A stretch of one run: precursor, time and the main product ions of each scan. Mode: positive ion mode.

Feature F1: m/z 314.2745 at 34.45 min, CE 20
main peaks (10-100%): m/z 91.055; 95.086; 149.024

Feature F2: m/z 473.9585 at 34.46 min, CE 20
main peaks (10-100%): m/z 464.962; 473.960

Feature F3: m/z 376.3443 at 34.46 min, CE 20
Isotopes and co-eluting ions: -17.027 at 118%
main peaks (10-100%): m/z 341.308

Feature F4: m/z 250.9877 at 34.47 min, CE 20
main peaks (10-100%): m/z 196.966; 223.976; 241.988; 250.989

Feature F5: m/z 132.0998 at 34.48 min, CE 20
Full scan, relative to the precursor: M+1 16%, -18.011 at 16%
main peaks (10-100%): m/z 86.097; 89.071

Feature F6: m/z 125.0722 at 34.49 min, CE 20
main peaks (10-100%): m/z 84.045; 125.072

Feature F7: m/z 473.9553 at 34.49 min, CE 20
main peaks (10-100%): m/z 464.961; 473.961

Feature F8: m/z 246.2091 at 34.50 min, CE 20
main peaks (10-100%): m/z 246.208

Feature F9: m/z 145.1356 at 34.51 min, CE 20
main peaks (10-100%): m/z 98.097

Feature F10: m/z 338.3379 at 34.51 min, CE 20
main peaks (10-100%): m/z 90.056

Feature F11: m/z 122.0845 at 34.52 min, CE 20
main peaks (10-100%): m/z 122.098

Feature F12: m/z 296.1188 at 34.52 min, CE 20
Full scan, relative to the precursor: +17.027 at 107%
main peaks (10-100%): m/z 87.045

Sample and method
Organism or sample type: Homo sapiens
MS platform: Bruker Impact II QqTOF
Preparation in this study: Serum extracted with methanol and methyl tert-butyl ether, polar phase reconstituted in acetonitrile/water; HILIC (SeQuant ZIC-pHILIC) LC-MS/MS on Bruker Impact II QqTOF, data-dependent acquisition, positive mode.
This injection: clinical group: compensated NAFLD-related cirrhosis; material: serum; method: HILIC; SeQuant ZIC-pHILIC Column; Bruker Impact II QqTOF; chromatography: HILIC; SeQuant ZIC-pHILIC Column
Data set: Cirrhosis-related metabolomics study
Repository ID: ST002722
